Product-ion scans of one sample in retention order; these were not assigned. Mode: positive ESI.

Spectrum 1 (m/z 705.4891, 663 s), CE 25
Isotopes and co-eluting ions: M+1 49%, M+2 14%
112.062 12 / 184.073 72 /
352.943 12 / 705.486 100

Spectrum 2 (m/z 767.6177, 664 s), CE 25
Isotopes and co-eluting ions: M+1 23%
86.097 4 / 125.000 2 /
184.074 100 / 185.077 13 /
626.523 4 / 767.629 5

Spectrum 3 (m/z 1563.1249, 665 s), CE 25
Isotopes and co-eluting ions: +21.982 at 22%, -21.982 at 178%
88.059 3 / 120.967 16 /
164.009 47 / 184.074 11 /
465.238 2 / 629.553 19 /
630.558 4 / 651.535 55 /
652.538 11 / 653.550 3 /
669.546 2 / 749.512 29 /
750.516 6 / 792.554 100 /
793.557 20

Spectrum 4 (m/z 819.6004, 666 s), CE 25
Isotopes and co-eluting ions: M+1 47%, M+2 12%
181.048 15 / 184.074 23 /
195.100 12 / 240.062 12 /
265.142 16 / 377.222 11 /
461.362 37 / 489.355 39 /
505.355 20 / 561.377 22 /
589.447 14 / 617.442 17 /
633.472 11 / 661.468 100 /
677.462 41 / 678.553 13 /
773.594 20 / 819.589 12

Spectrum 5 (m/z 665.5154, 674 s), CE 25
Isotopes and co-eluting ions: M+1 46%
327.230 1 / 329.246 1 /
337.275 2 / 339.289 1 /
359.257 1 / 385.272 1 /
496.272 1 / 497.273 2 /
552.333 1 / 553.338 2 /
609.397 1 / 665.512 100

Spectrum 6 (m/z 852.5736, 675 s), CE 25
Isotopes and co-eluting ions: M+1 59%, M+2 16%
86.097 12 / 146.982 41 /
184.074 29 / 185.078 4 /
478.330 2 / 551.506 4 /
578.525 2 / 579.537 25 /
601.519 40 / 725.513 46 /
784.586 100

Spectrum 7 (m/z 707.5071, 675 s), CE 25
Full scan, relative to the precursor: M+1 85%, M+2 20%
86.955 3 / 152.899 3 /
184.074 7 / 331.819 3 /
566.545 4 / 639.499 100 /
707.499 17

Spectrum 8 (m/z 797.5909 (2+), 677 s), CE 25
86.097 14 / 146.982 28 /
162.956 7 / 184.074 100 /
185.078 10 / 264.270 5 /
579.537 5 / 601.520 13 /
605.548 6 / 614.526 3 /
617.608 4 / 627.537 15 /
656.573 40 / 725.511 15 /
738.525 22 / 751.527 14 /
784.586 30 / 810.602 29

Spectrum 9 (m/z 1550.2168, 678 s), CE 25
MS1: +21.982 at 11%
86.097 4 / 184.074 100 /
185.077 4 / 762.605 8 /
788.620 8 / 1550.214 3

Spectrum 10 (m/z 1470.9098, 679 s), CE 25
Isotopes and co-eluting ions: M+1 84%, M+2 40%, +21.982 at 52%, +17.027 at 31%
126.056 12 / 138.056 9 /
144.066 10 / 168.066 5 /
186.077 35 / 204.088 100 /
250.254 2 / 252.270 3 /
264.270 40 / 282.280 5 /
290.088 12 / 308.099 5 /
366.141 12 / 600.612 7 /
618.621 28 / 780.674 9 /
942.728 3 / 1145.805 4

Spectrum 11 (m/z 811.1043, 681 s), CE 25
86.097 26 / 90.064 3 /
95.086 2 / 146.982 97 /
184.074 30 / 467.256 5 /
605.553 38 / 627.535 100 /
751.528 69

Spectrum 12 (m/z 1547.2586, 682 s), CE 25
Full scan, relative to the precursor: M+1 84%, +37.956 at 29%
86.097 3 / 184.074 100 /
759.642 4 / 788.619 10 /
1547.247 2

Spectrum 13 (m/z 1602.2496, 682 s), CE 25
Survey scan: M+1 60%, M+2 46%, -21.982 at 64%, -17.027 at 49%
86.097 8 / 146.982 7 /
184.074 100 / 185.077 4 /
198.090 3 / 627.534 3 /
628.538 4 / 629.542 3 /
751.527 2 / 752.530 3 /
753.536 2 / 788.620 9 /
810.601 5 / 811.603 7 /
812.608 7 / 813.613 4 /
814.634 7 / 1602.236 4

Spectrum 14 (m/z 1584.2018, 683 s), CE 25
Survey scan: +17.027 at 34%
86.097 4 / 146.982 2 /
184.074 100 / 185.077 2 /
788.619 21 / 789.623 5 /
810.602 4

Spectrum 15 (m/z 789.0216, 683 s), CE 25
86.097 5 / 125.001 3 /
184.074 100

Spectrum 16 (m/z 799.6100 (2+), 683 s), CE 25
86.097 6 / 95.086 2 /
146.982 6 / 184.074 72 /
185.078 4 / 194.059 9 /
504.347 11 / 506.361 4 /
605.553 4 / 606.555 3 /
627.536 9 / 656.573 20 /
657.576 26 / 658.579 100 /
740.524 6 / 751.526 9 /
788.618 8 / 810.602 16

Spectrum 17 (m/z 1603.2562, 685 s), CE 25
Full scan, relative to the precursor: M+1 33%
86.097 5 / 125.001 2 /
146.982 2 / 184.074 100 /
185.077 5 / 198.090 2 /
788.620 8 / 789.623 3 /
810.602 3 / 814.636 7

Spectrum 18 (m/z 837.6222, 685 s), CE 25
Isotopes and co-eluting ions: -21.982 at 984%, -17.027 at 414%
81.071 2 / 86.097 27 /
87.100 3 / 93.066 3 /
95.086 3 / 146.982 93 /
147.986 5 / 184.074 28 /
185.078 4 / 631.567 6 /
632.573 30 / 652.532 3 /
653.549 18 / 654.554 100 /
777.547 8 / 778.547 72 /
837.621 100

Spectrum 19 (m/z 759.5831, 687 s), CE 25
86.097 4 / 184.074 100

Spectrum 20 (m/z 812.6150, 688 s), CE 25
86.097 5 / 125.001 3 /
184.074 100 / 185.077 10 /
812.619 2

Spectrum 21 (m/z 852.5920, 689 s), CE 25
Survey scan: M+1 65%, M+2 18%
81.071 2 / 86.097 33 /
146.982 4 / 162.956 89 /
184.074 45 / 551.505 5 /
578.524 3 / 579.534 11 /
631.570 7 / 669.513 7 /
784.580 4 / 793.516 100 /
852.589 70

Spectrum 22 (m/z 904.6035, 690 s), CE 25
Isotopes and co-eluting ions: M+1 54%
86.097 14 / 92.955 3 /
95.086 2 / 146.982 39 /
184.074 2 / 341.307 3 /
530.364 3 / 603.536 2 /
604.547 2 / 627.534 5 /
631.568 17 / 653.551 58 /
777.543 52 / 836.617 100

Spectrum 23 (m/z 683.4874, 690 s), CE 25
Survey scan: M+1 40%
90.978 3 / 615.498 100

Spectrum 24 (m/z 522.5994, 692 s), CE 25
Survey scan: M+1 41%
130.644 1 / 522.599 100

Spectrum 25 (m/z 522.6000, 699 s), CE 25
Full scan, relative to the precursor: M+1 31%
95.086 1 / 104.107 1 /
184.074 2 / 265.273 1 /
430.419 1 / 504.507 1 /
522.599 100

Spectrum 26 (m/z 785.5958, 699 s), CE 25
86.097 4 / 125.000 2 /
184.074 100 / 644.573 4

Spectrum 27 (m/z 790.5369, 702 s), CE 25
86.097 4 / 120.967 2 /
125.000 2 / 164.009 4 /
167.981 6 / 184.074 93 /
185.078 20 / 185.991 4 /
186.079 7 / 329.243 2 /
441.240 6 / 443.255 3 /
506.264 6 / 508.280 2 /
605.553 4 / 649.521 13 /
747.496 7 / 790.532 100

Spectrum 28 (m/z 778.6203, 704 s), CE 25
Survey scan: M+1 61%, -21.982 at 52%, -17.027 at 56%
184.073 1 / 778.619 100

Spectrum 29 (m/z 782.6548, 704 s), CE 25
86.097 6 / 146.982 8 /
184.074 100 / 252.269 4 /
264.269 49 / 282.280 5 /
577.518 3 / 584.579 5 /
599.495 7 / 602.590 9 /
723.492 6 / 764.643 6

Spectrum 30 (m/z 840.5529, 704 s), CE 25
86.097 5 / 167.980 4 /
184.074 100 / 185.991 2 /
349.212 2 / 463.224 4 /
528.248 5 / 840.545 67

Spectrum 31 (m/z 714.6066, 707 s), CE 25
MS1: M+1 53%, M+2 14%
168.148 42 / 184.075 53 /
228.233 100 / 339.291 70

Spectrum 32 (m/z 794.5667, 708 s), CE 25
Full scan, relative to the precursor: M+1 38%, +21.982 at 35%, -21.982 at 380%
81.071 4 / 86.097 3 /
95.086 4 / 109.102 2 /
120.967 42 / 123.118 3 /
145.999 2 / 146.982 2 /
164.009 99 / 184.074 50 /
264.269 11 / 461.268 3 /
467.257 5 / 631.570 51 /
653.551 100 / 671.563 4 /
735.531 3 / 751.527 43

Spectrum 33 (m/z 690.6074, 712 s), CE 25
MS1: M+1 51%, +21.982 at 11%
156.194 27 / 166.213 24 /
168.035 42 / 184.075 69 /
311.294 36 / 354.700 28 /
393.302 100 / 541.370 24 /
549.489 31 / 588.869 30

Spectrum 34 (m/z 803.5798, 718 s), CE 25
86.097 4 / 120.967 3 /
125.001 2 / 164.009 5 /
184.074 100 / 185.078 11 /
662.559 3 / 760.537 9

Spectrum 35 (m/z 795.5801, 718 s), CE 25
86.097 14 / 146.982 11 /
164.009 3 / 184.074 2 /
572.578 2 / 612.572 100 /
654.555 3 / 736.565 91

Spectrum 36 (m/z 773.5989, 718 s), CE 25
86.097 4 / 125.001 2 /
184.074 100 / 632.573 6

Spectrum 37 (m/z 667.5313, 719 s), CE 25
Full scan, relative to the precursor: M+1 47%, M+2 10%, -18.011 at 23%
166.874 1 / 166.892 1 /
329.246 1 / 337.276 1 /
339.291 1 / 359.254 1 /
361.271 1 / 385.272 1 /
667.527 100

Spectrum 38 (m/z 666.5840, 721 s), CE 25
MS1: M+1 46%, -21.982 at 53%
102.129 3 / 166.639 1 /
184.075 1 / 301.533 1 /
666.587 100

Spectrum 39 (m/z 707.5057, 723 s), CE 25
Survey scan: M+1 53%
207.171 8 / 356.049 8 /
693.338 8 / 707.502 100

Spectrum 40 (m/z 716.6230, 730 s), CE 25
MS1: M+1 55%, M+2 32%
95.086 23 / 133.088 18 /
269.708 14 / 575.500 100

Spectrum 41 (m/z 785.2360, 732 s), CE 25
86.097 5 / 125.001 2 /
184.074 100 / 185.077 5 /
643.593 7

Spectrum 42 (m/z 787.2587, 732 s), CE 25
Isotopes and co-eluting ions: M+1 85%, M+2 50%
86.097 5 / 125.001 2 /
184.074 100 / 185.078 3 /
645.586 6

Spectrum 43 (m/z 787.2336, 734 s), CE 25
86.097 4 / 125.001 3 /
184.074 100 / 645.587 7

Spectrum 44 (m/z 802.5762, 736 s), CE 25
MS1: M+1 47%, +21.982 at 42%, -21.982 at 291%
81.071 4 / 86.097 3 /
95.086 5 / 120.967 30 /
135.118 3 / 145.998 8 /
164.009 50 / 184.074 63 /
185.078 8 / 335.332 11 /
442.308 4 / 463.224 18 /
473.301 3 / 639.573 7 /
661.556 49 / 679.565 7 /
759.533 100 / 802.573 79

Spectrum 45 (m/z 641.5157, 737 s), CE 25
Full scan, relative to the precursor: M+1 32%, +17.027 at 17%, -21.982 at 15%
85.102 1 / 91.055 1 /
95.087 1 / 97.102 1 /
107.087 1 / 313.276 1 /
337.275 1 / 359.259 1 /
361.274 1 / 381.339 1 /
623.619 1 / 641.514 100

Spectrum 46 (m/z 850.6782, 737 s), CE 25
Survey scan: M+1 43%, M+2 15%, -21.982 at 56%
184.074 3 / 577.519 1 /
709.617 1 / 782.566 1 /
850.681 100

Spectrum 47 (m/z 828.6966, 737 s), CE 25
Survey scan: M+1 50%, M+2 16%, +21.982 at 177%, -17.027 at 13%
86.097 4 / 120.967 4 /
146.983 5 / 164.009 7 /
184.074 31 / 264.270 13 /
265.253 5 / 282.280 24 /
300.291 23 / 318.301 11 /
408.384 3 / 630.622 13 /
645.490 17 / 648.632 100 /
666.643 34 / 687.573 6 /
769.473 7 / 785.549 13

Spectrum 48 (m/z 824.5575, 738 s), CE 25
75.953 3 / 81.071 5 /
86.098 3 / 95.086 7 /
97.102 3 / 109.102 4 /
124.938 3 / 146.983 3 /
167.981 19 / 184.074 29 /
185.991 7 / 206.129 3 /
264.269 3 / 292.301 3 /
551.507 8 / 683.601 100 /
765.599 5 / 781.515 12

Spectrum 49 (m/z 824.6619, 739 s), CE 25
81.071 1 / 86.097 1 /
95.086 1 / 109.102 1 /
146.983 1 / 167.981 7 /
184.074 9 / 185.991 2 /
206.130 1 / 206.155 2 /
264.270 2 / 551.506 4 /
641.592 1 / 644.626 1 /
683.600 26 / 765.586 2 /
781.514 4 / 824.660 100

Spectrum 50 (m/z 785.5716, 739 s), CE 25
86.097 5 / 125.001 3 /
184.074 100 / 185.078 10 /
785.577 64

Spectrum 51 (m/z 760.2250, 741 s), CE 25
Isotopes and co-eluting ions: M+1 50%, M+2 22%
86.097 4 / 91.058 4 /
167.056 9 / 184.074 100 /
185.078 9 / 225.044 4 /
239.096 7 / 299.063 22 /
300.064 9 / 301.061 13 /
355.071 5 / 357.069 4 /
359.030 10 / 360.030 5 /
361.028 8 / 417.035 5 /
431.090 5 / 505.109 4

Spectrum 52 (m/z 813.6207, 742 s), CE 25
86.097 4 / 125.001 2 /
184.074 100

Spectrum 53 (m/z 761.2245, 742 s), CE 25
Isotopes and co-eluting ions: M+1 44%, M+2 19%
86.097 4 / 125.001 2 /
184.074 100 / 185.078 3 /
299.063 3 / 300.064 3 /
301.060 2

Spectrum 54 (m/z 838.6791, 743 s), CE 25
86.097 34 / 87.101 4 /
146.982 89 / 148.987 2 /
184.074 12 / 495.288 3 /
615.624 2 / 633.584 28 /
652.607 4 / 653.608 23 /
654.610 42 / 655.590 87 /
777.606 3 / 778.604 23 /
779.591 100

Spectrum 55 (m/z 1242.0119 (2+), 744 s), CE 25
86.097 11 / 86.285 2 /
92.849 3 / 146.982 4 /
198.090 2 / 652.603 58 /
653.607 11 / 776.596 82 /
777.599 16 / 835.669 100 /
836.673 22 / 1648.352 3

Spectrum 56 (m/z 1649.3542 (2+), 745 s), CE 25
86.097 10 / 86.286 2 /
92.849 4 / 146.982 3 /
198.090 4 / 652.603 41 /
653.606 9 / 776.596 71 /
777.599 17 / 835.669 100 /
836.673 26 / 1649.352 4

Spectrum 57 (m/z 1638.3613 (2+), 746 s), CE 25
86.097 13 / 104.108 7 /
184.074 100 / 198.090 10 /
652.604 21 / 653.606 10 /
776.596 35 / 777.599 17 /
778.601 5 / 809.653 5 /
810.656 4 / 813.689 10 /
824.674 5 / 835.670 50 /
836.674 26 / 837.678 9 /
1231.018 5 / 1231.514 6

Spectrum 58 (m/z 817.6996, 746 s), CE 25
86.097 4 / 125.001 3 /
184.074 100 / 185.078 16 /
186.079 4

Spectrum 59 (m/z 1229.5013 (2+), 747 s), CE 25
86.097 15 / 92.849 3 /
146.982 5 / 184.075 3 /
198.089 3 / 626.588 24 /
627.591 5 / 652.604 52 /
653.607 9 / 750.581 39 /
751.585 7 / 776.596 77 /
777.599 15 / 809.655 52 /
810.657 9 / 835.670 100 /
836.673 21 / 1622.337 3

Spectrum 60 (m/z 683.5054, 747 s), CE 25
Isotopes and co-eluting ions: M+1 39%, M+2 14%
77.929 9 / 156.067 10 /
179.963 8 / 451.811 10 /
647.620 14 / 665.628 21 /
683.500 100

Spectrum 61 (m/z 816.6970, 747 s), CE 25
86.097 4 / 125.001 2 /
184.074 100 / 185.078 8 /
186.079 5

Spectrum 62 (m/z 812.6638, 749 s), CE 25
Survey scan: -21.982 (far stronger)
86.097 18 / 87.101 4 /
146.982 13 / 184.074 86 /
185.078 6 / 341.307 3 /
626.586 3 / 627.598 22 /
628.594 35 / 629.598 82 /
752.587 22 / 753.590 100 /
812.663 60

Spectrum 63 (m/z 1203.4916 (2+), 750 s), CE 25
83.395 2 / 86.097 10 /
89.958 3 / 146.982 4 /
184.074 2 / 198.090 2 /
626.587 51 / 627.591 9 /
750.580 82 / 751.584 16 /
809.654 100 / 810.657 22 /
1596.321 4 / 1597.317 3

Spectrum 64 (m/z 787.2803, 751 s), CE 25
86.097 5 / 105.082 3 /
125.000 3 / 163.998 2 /
184.074 100 / 283.980 3 /
307.938 3

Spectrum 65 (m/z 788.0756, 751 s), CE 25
86.097 5 / 125.001 3 /
184.074 100

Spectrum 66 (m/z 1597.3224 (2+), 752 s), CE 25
83.395 2 / 86.097 9 /
89.958 3 / 146.982 2 /
184.074 2 / 198.090 3 /
626.587 34 / 627.591 7 /
750.580 69 / 751.584 16 /
809.654 100 / 810.657 25 /
1597.318 5

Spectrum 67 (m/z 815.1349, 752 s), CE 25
86.097 5 / 125.001 3 /
184.074 100 / 185.078 12

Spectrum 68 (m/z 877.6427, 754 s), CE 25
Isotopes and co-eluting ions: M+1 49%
86.096 13 / 89.958 2 /
146.982 7 / 184.074 3 /
577.522 12 / 578.525 8 /
586.589 2 / 603.536 7 /
604.531 4 / 626.588 88 /
750.581 100 / 800.483 3 /
809.654 91 / 859.550 3

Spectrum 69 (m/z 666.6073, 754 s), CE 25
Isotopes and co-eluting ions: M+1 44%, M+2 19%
83.087 45 / 102.128 34 /
184.075 38 / 364.371 34 /
367.285 100 / 369.304 44 /
395.317 58 / 547.474 58

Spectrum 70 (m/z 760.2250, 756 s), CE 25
86.097 5 / 125.001 2 /
167.056 3 / 184.074 100 /
185.078 10 / 239.096 3 /
299.063 8 / 300.064 3 /
301.060 4 / 359.029 4 /
361.028 3

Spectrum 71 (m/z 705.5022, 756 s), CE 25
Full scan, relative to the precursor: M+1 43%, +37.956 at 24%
84.912 3 / 184.074 2 /
321.211 53 / 339.222 100 /
339.295 2 / 347.228 2 /
357.233 6 / 362.238 9 /
377.238 9 / 381.269 8 /
395.247 8 / 599.472 3 /
659.496 26

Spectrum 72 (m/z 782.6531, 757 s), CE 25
86.097 6 / 95.087 2 /
97.102 2 / 125.097 3 /
146.982 7 / 184.074 100 /
189.113 4 / 227.129 17 /
264.270 16 / 391.322 6 /
483.370 15 / 491.375 5 /
509.387 13 / 577.521 14 /
599.502 7 / 602.590 7 /
723.491 4 / 747.616 6

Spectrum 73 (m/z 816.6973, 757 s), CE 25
86.097 5 / 125.001 3 /
184.074 100 / 185.078 15 /
186.079 9

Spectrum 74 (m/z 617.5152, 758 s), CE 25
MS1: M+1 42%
85.102 1 / 313.274 1 /
335.256 1 / 339.291 1 /
361.272 1 / 617.512 100

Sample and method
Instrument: Thermo Q Exactive Plus Orbitrap
Run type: pooled QC
Method: positive mode, reversed phase C18
Sample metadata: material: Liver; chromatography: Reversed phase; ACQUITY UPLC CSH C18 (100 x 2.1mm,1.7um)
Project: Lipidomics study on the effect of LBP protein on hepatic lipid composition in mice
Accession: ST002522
